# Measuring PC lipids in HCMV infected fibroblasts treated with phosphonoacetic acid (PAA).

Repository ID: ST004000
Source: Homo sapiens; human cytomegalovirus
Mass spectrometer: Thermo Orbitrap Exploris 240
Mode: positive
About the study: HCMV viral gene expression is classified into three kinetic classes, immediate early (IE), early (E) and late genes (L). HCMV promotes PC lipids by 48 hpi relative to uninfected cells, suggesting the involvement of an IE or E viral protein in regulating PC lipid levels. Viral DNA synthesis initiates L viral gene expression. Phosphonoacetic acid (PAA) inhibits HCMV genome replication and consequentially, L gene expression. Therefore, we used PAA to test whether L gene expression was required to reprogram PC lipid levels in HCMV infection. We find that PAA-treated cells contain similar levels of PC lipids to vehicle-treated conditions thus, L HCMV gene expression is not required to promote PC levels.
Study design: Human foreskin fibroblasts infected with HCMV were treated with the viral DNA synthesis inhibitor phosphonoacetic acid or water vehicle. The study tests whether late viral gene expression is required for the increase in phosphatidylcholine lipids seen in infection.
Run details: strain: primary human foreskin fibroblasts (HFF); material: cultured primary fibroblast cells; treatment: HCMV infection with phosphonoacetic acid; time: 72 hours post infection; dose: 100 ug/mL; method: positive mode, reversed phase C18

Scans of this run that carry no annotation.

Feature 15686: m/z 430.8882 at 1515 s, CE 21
[82.0550 375]
[98.9842 665]
[113.1527 404]
[119.0415 368]
[128.1127 381]
[158.9644 999]
[396.1953 402]
[430.8870 517]

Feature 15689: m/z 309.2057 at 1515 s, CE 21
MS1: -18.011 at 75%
[57.4003 757]
[58.6250 645]
[61.3161 659]
[63.5612 765]
[63.6999 699]
[69.1999 665]
[71.4983 792]
[81.4320 803]
[101.1094 785]
[113.7996 749]
[160.2458 729]
[309.2065 999]

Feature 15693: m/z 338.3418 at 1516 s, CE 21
[59.0486 163]
[78.9482 157]
[156.9092 171]
[196.0081 160]
[203.0856 999]
[283.8521 159]
[338.3419 768]

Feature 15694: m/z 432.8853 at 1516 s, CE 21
[62.9238 161]
[88.8733 172]
[89.0668 189]
[98.9841 258]
[145.1197 153]
[147.9126 152]
[147.9747 161]
[163.0888 165]
[166.8730 172]
[174.1210 170]
[203.0851 999]
[210.9501 228]
[320.9194 266]
[432.8838 211]

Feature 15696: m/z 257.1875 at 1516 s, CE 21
[54.9654 123]
[67.0411 106]
[195.0121 104]
[203.0859 586]
[257.1882 999]

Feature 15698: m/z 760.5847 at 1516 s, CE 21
[149.0450 457]
[184.0735 657]
[281.0509 258]
[283.0488 240]
[299.0619 999]
[300.0614 448]
[301.0598 374]
[355.0695 402]
[359.0290 425]
[361.0262 304]
[431.0864 464]
[504.1086 235]
[505.1048 520]
[760.5869 491]

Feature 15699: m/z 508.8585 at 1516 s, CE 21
[81.3793 832]
[99.2437 923]
[163.4221 919]
[189.4194 852]
[274.2657 999]
[382.6322 902]
[418.8380 993]

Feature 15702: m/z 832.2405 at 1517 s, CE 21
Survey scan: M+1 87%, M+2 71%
[186.8562 46]
[205.8073 44]
[221.0846 134]
[225.0428 59]
[239.0951 93]
[281.0512 77]
[285.0092 56]
[299.0618 161]
[355.0702 569]
[359.0282 96]
[429.0880 61]
[499.8098 50]
[618.4683 47]
[832.2404 999]

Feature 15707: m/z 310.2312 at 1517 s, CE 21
[76.0715 193]
[87.9980 167]
[155.8974 170]
[207.1862 753]
[310.2311 999]

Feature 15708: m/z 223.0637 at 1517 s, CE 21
[72.8825 160]
[149.0233 362]
[215.9621 142]
[223.0633 999]

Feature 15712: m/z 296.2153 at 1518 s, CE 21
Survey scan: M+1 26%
[55.9801 64]
[80.9763 64]
[90.9766 174]
[123.1251 90]
[125.1071 238]
[203.0856 391]
[207.1857 528]
[296.2152 999]

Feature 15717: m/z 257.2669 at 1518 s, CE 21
[65.9537 79]
[203.0853 436]
[257.2665 999]

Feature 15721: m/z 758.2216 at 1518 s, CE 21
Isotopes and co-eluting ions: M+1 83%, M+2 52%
[149.0450 73]
[167.0556 44]
[221.0841 67]
[225.0429 51]
[239.0955 41]
[281.0515 100]
[299.0618 321]
[341.0173 58]
[355.0705 115]
[359.0279 136]
[415.0365 160]
[429.0889 164]
[503.1063 109]
[758.2214 999]

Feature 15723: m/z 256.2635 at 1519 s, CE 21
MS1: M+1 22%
[50.9460 11]
[53.9606 12]
[54.0793 12]
[91.0352 11]
[109.8647 13]
[194.0097 103]
[203.0856 69]
[256.2634 999]

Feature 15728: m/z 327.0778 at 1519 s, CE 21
[202.0781 999]
[203.0842 214]
[265.0193 156]
[327.0790 449]

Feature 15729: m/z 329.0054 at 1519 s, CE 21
[60.0332 863]
[98.9845 922]
[122.9027 999]
[162.1958 839]

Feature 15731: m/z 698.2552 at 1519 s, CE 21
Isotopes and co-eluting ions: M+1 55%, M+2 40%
[162.1190 140]
[166.8137 139]
[183.7795 145]
[202.0778 999]
[203.0841 216]
[221.0848 379]
[225.0431 245]
[239.0954 476]
[295.1034 337]
[355.0656 161]
[369.1202 290]
[380.6868 164]
[432.9808 155]
[698.2549 859]

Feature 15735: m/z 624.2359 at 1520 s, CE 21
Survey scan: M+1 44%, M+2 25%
[103.0242 131]
[151.0643 168]
[202.0774 999]
[225.0434 251]
[239.0947 230]
[249.2054 175]
[274.1523 157]
[295.1034 153]
[315.9180 169]
[323.1486 139]
[363.0909 165]
[369.1205 277]
[525.3718 178]
[624.2340 467]

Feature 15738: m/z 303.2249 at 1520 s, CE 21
[102.1278 456]
[202.0775 999]
[203.0843 234]

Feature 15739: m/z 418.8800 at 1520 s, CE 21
[58.0284 142]
[62.9036 165]
[75.8841 191]
[123.1173 169]
[189.8229 167]
[196.1418 141]
[202.0779 999]
[203.0858 226]
[377.0506 160]
[401.2841 151]

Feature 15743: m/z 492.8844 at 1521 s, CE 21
[59.0572 146]
[102.1276 904]
[158.9640 521]
[202.0775 999]
[203.0832 165]
[220.9357 187]
[256.9160 126]
[441.1558 152]
[476.3897 140]
[492.8843 296]

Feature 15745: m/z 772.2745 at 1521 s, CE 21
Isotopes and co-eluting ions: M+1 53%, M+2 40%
[191.8260 185]
[202.0783 999]
[221.0846 261]
[283.1418 185]
[295.7740 193]
[339.2013 207]
[428.7454 189]
[531.4880 179]
[772.2763 402]

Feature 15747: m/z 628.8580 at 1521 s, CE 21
[127.1101 161]
[180.2009 151]
[202.0778 999]
[203.0844 162]
[207.0013 160]
[505.7968 166]
[586.5092 150]

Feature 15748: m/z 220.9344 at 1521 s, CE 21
[90.9767 807]
[95.1177 208]
[161.0966 262]
[166.8395 163]
[183.1323 146]
[192.9215 158]
[202.0777 999]
[220.9342 261]

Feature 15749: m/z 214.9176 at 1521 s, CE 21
[74.0966 869]
[186.9228 999]

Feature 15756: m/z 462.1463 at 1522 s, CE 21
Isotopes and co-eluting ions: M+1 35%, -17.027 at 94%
[66.9715 590]
[77.9827 714]
[143.0567 651]
[282.8296 999]
[285.7621 800]

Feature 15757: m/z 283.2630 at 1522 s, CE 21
[72.9476 375]
[89.0596 588]
[164.9883 341]
[283.2631 999]

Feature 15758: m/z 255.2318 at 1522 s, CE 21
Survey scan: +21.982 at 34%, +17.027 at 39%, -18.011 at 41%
[135.1606 260]
[136.0371 279]
[150.9632 255]
[189.8929 257]
[190.0001 246]
[194.0093 999]
[238.1588 272]
[238.1804 231]
[255.2319 427]

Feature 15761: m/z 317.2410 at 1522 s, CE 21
[89.0596 363]
[102.1277 999]
[175.9438 342]
[176.1322 409]
[195.1949 444]
[296.1927 369]
[299.1616 634]

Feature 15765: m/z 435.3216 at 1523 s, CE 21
[132.0058 794]
[197.1754 916]
[255.1272 892]
[260.9845 766]
[291.6983 999]
